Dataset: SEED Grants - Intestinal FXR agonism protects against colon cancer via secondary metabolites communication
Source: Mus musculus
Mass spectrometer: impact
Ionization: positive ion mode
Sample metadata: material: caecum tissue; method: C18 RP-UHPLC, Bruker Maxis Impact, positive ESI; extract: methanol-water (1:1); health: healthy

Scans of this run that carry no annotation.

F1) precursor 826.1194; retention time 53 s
622.029 100
188.071 32
623.029 15
205.098 8
189.072 4
624.038 3
146.057 2
540.003 2
159.092 2
622.156 1
144.084 1

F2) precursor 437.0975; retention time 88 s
230.042 100
231.045 20
282.022 11
264.021 11
199.068 9
110.061 7
255.148 7
302.093 7
143.106 6
332.187 6
395.154 6
102.050 5
242.056 5
258.107 5

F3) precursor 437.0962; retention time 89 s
230.043 100
162.058 12
282.030 11
232.044 8
231.042 8
368.133 7
84.083 6
129.099 6
388.667 5
198.030 5
258.026 5
208.116 5
238.030 5
366.941 5

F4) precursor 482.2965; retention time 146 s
213.122 100
171.148 18
199.145 13
169.098 11
214.129 7
136.074 5
284.160 5
120.082 5
252.174 5
110.072 5
141.101 4
270.186 4
285.164 4
203.063 4

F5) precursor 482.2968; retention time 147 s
213.123 100
199.143 37
171.150 18
214.126 10
169.097 9
284.161 6
141.109 6
116.069 5
224.095 5
155.092 4
187.147 4
479.260 4
84.088 4
421.168 4

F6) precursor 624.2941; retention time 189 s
622.028 100
540.005 13
558.016 5
477.990 5
393.969 4
475.995 3
455.985 3
413.976 2
541.009 2
415.971 2
289.942 2
331.951 1
351.960 1
290.924 1

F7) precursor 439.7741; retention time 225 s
347.181 100
223.155 71
251.147 66
110.071 30
228.132 29
378.096 27
365.191 23
379.097 23
348.184 16
224.153 16
250.160 15
184.071 14
421.159 14
203.136 13

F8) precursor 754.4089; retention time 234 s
754.408 100
622.024 11
445.218 7
167.079 6
124.087 5
588.295 5
551.206 5
215.133 5
588.071 5
166.088 5
185.170 5
425.211 4
558.048 4
540.013 4

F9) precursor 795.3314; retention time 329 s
409.162 100
410.163 25
129.100 17
189.082 5
136.077 5
423.371 5
289.104 4
229.115 4
205.098 4
216.100 4
215.107 3
397.205 3
201.127 3
171.111 3

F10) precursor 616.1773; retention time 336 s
616.173 100
557.166 39
558.174 23
614.177 9
111.047 6
230.040 6
595.308 5
167.078 5
440.881 5
502.160 5
357.269 4
474.200 4
542.856 4
281.995 4

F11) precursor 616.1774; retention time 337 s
616.174 100
557.159 51
558.159 22
555.170 7
507.310 6
527.973 6
596.253 5
129.098 5
424.132 5
121.026 5
300.083 5
437.280 5
557.222 5
543.145 5

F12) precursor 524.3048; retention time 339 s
524.307 100
140.068 20
431.248 15
119.087 12
505.314 11
467.271 10
395.223 10
505.285 10
461.286 9
413.266 9
422.031 9
177.031 9
398.020 9
249.155 9

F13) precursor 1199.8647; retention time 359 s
415.281 100
416.285 25
433.292 25
807.573 16
413.267 14
808.577 8
434.296 6
414.270 4
417.287 4
809.579 3
435.300 1

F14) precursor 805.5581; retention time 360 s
413.266 100
414.272 24
129.101 12
415.274 10
379.154 8
416.289 7
433.285 6
159.086 5
252.139 5
201.089 5
740.429 5
136.070 5
181.058 5
432.264 5

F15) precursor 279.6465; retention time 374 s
184.074 100
125.000 53
190.963 51
216.980 29
154.941 25
104.107 22
240.102 18
162.947 17
198.972 15
181.026 15
110.975 14
136.931 12
86.097 12
172.967 11

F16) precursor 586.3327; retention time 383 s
313.272 100
158.082 25
176.090 22
314.279 21
514.285 16
122.061 15
220.035 14
177.090 12
140.068 10
294.072 10
532.304 9
95.086 9
239.240 9
276.064 9

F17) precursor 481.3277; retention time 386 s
481.325 100
271.984 15
184.073 13
325.273 8
337.281 8
130.134 7
435.236 7
149.098 7
409.689 7
309.819 7
338.277 6
118.123 6
215.955 6
293.007 5

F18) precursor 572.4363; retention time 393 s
184.073 100
158.080 16
220.034 13
122.061 13
516.311 10
313.276 9
276.063 8
185.076 7
140.050 6
176.093 5
159.085 5
517.315 4
95.051 3
112.103 3

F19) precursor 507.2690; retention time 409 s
195.003 100
313.275 69
507.269 56
339.284 35
184.075 32
176.994 31
337.274 19
415.225 14
314.276 12
269.041 10
489.258 9
175.148 9
226.130 8
313.213 8

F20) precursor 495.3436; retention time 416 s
495.345 100
155.007 10
184.076 8
415.213 8
417.206 8
431.207 7
161.135 7
159.121 7
203.178 6
339.161 6
203.019 6
264.937 6
323.277 5
131.082 5

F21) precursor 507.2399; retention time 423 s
451.214 100
190.963 36
433.202 31
507.238 23
452.216 17
210.966 15
415.192 14
228.976 14
246.988 13
461.258 12
469.231 12
172.952 9
136.931 8
208.975 8

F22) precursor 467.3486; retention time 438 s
467.349 100
155.011 32
294.314 19
98.983 9
177.160 7
161.975 7
173.022 7
161.131 7
119.089 6
185.007 6
379.695 6
190.954 6
343.179 6
409.352 6

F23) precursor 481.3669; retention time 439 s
481.363 100
155.010 10
229.195 10
423.365 9
233.193 9
161.132 8
121.102 6
131.083 6
163.147 6
215.179 6
247.208 6
441.365 5
201.166 5
227.181 5

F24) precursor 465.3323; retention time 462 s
465.339 100
115.964 13
270.948 8
264.052 8
312.845 8
285.797 7
399.784 7
147.116 7
161.129 7
155.016 7
243.081 7
132.009 7
119.089 6
268.940 6

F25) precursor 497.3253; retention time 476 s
155.011 100
98.984 25
229.047 12
484.298 7
173.027 6
166.026 5
136.119 5
159.023 5
337.199 5
167.984 5
210.988 4
113.073 4
283.016 4
367.696 4

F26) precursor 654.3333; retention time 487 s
581.243 100
637.302 62
582.245 25
525.180 23
638.309 22
393.086 15
337.023 11
526.182 8
583.248 6
639.307 5
394.087 4
239.048 4
527.188 4
469.116 2

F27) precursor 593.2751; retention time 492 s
593.274 100
533.257 16
534.262 9
460.234 6
549.252 5
432.207 4
232.134 4
447.209 4
256.144 4
464.262 4
591.442 4
275.772 4
431.187 4
269.913 3

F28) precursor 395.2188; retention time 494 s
174.991 100
189.006 66
185.009 42
191.020 38
177.002 36
173.010 31
148.962 30
116.983 30
145.016 28
157.014 27
367.197 24
170.995 22
217.036 22
167.039 19

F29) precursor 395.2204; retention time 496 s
174.990 100
189.006 73
170.995 32
116.983 29
185.011 28
203.021 25
148.964 24
191.001 22
145.017 21
173.012 21
161.010 20
177.002 18
147.010 18
158.995 17

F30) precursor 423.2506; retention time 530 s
189.006 100
174.992 73
173.009 50
177.008 40
116.973 35
395.227 28
167.034 26
185.008 24
176.982 23
181.049 23
203.019 21
153.023 20
191.016 19
379.216 19

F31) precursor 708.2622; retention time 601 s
667.233 100
669.234 63
668.239 46
670.238 14
685.248 14
651.205 11
671.217 9
708.257 6
686.263 6
417.121 6
652.214 5
668.733 5
433.124 5
611.172 4

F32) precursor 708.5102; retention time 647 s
551.327 100
607.389 96
495.265 94
663.452 53
608.392 45
552.329 35
496.271 34
439.203 29
664.456 17
706.479 7
553.330 6
496.336 5
706.153 5
497.275 5

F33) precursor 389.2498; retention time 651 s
389.251 100
387.230 37
134.018 9
223.991 8
213.010 7
257.135 7
363.048 7
200.067 6
309.000 6
162.047 6
199.008 6
226.050 6

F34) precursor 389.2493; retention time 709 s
389.249 100
387.237 27
162.064 8
107.966 8
204.914 7
255.058 7
221.045 7
229.102 6
195.000 6
318.135 6
332.216 6
265.182 5
176.079 5
331.110 5

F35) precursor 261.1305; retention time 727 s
261.130 100
242.161 12
161.094 12
203.101 11
81.074 9
220.139 7
217.065 7
188.105 7
118.078 7
105.070 6
216.142 6
179.120 6
192.126 6
149.077 6

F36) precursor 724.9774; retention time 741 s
701.959 100
703.960 43
683.953 25
711.956 12
681.960 11
702.972 9
582.011 9
602.026 6
713.957 5
724.981 5
637.942 4
685.953 4
704.963 3
562.006 3

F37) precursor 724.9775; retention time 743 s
701.958 100
703.959 37
683.953 23
702.965 19
602.021 12
711.955 11
685.947 10
582.018 9
681.959 9
663.944 6
713.952 5
724.971 5
704.959 5
622.031 4
